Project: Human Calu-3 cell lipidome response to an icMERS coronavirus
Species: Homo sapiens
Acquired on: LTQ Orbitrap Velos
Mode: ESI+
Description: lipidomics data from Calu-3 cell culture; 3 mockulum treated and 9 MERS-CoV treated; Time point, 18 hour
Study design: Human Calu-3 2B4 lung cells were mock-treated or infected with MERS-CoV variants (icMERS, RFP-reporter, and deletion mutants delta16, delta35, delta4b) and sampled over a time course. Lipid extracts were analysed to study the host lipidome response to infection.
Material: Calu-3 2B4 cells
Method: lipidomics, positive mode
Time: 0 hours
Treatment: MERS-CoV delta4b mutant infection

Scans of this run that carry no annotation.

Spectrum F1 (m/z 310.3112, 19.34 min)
Dominant at m/z 184.197,198.192,212.229,226.175,240.173,254.237,292.271.
Intermediate at m/z 142.063,156.164,170.135,250.211,268.305,274.335,293.222.

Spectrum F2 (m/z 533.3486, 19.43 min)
Dominant at m/z 294.914,392.433,451.236,473.393,474.334,475.205,477.379,486.932,515.415,516.512,524.952.
Intermediate at m/z 345.364,490.223,514.599.

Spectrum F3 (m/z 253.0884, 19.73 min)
Dominant at m/z 169.050,192.987,195.030,211.027,235.171.
Intermediate at m/z 59.079,94.996,109.053,122.955,137.164,151.088,179.072,207.198,217.174.

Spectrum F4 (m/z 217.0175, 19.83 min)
Dominant at m/z 154.962,156.996,173.057,199.147.
Intermediate at m/z 114.004,147.123,157.948,161.082,175.126,175.972,189.117.

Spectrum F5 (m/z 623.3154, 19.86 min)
Dominant at m/z 184.073,265.008,283.019,341.304,443.253,461.262.
Intermediate at m/z 176.992,195.003,203.052,357.056,381.297,605.304,623.316.
Minor at m/z 104.107.

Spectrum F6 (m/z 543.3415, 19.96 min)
Dominant at m/z 283.256,436.993,485.390,525.416,526.338,535.003.
Intermediate at m/z 393.772,430.504,483.383,496.384,501.512,508.506,524.613,534.287.

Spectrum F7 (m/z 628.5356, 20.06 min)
Dominant at m/z 460.412,583.517.
Intermediate at m/z 628.538.

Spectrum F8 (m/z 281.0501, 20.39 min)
Dominant at m/z 245.206,263.231,264.216.
Intermediate at m/z 179.134,246.255,262.231.
Minor at m/z 165.210,235.254.

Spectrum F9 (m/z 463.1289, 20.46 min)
Dominant at m/z 445.415,446.410.
Intermediate at m/z 193.193,255.201,309.361,361.325,403.463,405.496,417.378,419.377,420.362,426.427,427.495,444.413.

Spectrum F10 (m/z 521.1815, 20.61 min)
Dominant at m/z 503.505.
Intermediate at m/z 184.072,401.242,439.283,459.528,461.305,462.300,463.325,475.318,485.358,489.419,494.937,502.368,504.483.

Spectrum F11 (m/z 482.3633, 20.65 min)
Dominant at m/z 104.107,184.073,482.359.
Minor at m/z 125.000.

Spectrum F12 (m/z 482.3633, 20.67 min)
Dominant at m/z 104.051.
Intermediate at m/z 180.964,240.098,283.199,463.401,464.444,465.455.
Minor at m/z 184.046.

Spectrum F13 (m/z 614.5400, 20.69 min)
Dominant at m/z 475.446,502.435.
Intermediate at m/z 460.404,501.461,503.427,597.495.
Minor at m/z 139.974.

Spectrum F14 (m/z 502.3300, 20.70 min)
Dominant at m/z 104.107,443.253,459.248.
Intermediate at m/z 502.329.
Minor at m/z 441.238.

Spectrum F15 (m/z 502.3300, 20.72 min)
Dominant at m/z 443.344.
Intermediate at m/z 104.032,441.328,459.326,484.455,485.426.

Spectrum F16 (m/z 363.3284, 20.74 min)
Dominant at m/z 345.355.
Intermediate at m/z 123.091,149.060,151.156,195.197,219.116,261.217,275.315,303.322,305.355,307.063,319.367,327.399,346.331.

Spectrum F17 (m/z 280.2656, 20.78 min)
Dominant at m/z 245.201,263.210.
Intermediate at m/z 262.186.
Minor at m/z 98.006,206.131.

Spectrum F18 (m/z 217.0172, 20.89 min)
Dominant at m/z 155.017,157.059,173.057,176.005,199.168.
Intermediate at m/z 111.012,121.047,129.002,147.130,157.997,161.189,175.208,187.237,198.165.

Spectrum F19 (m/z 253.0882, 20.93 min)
Dominant at m/z 194.915,211.000,235.098.
Intermediate at m/z 58.998,95.106,109.092,111.123,123.057,137.052,151.072,193.015,207.135,217.081,234.237.

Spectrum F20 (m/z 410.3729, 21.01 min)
Dominant at m/z 350.331,369.140,392.386.
Intermediate at m/z 352.365,393.403.

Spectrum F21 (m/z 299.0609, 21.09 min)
Dominant at m/z 95.086,199.072,229.158,239.238,280.298,281.193,281.266.

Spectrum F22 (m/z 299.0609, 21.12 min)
Dominant at m/z 253.165,271.250,280.327,281.289,283.100.
Intermediate at m/z 125.133,199.008,225.227,239.260,243.030,257.150,263.279,264.216,270.308.

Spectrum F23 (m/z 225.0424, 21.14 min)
Dominant at m/z 207.152,208.157,208.978.
Intermediate at m/z 137.166,142.994,151.178,165.123,166.089,167.168,169.138,182.117,183.204,189.232,211.091.

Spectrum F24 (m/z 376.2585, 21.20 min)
Dominant at m/z 293.174,302.160,358.203,359.300,376.261.
Intermediate at m/z 209.160,247.146,275.138,291.097,294.206,316.172,317.170,340.388,357.283.

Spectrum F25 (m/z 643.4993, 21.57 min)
Dominant at m/z 531.376,643.501.
Intermediate at m/z 445.316,489.378,557.440.
Minor at m/z 377.253,475.313,501.378.

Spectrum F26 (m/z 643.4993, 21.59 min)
Dominant at m/z 531.456.
Intermediate at m/z 378.308,445.390,475.384,557.524.
Minor at m/z 489.472.

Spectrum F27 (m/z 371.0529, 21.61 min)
Dominant at m/z 195.036.
Intermediate at m/z 116.968,268.950,285.010,310.997,329.007,355.070,371.055.
Minor at m/z 266.999,353.043.

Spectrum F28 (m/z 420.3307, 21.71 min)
Dominant at m/z 171.071,266.256,403.251.

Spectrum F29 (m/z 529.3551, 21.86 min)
Dominant at m/z 121.955,408.323.

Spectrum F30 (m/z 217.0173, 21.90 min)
Dominant at m/z 155.073,157.081,173.076,175.057,199.085.
Intermediate at m/z 111.061,115.121,126.017,147.068,156.093,158.006,161.144,175.955,189.088.
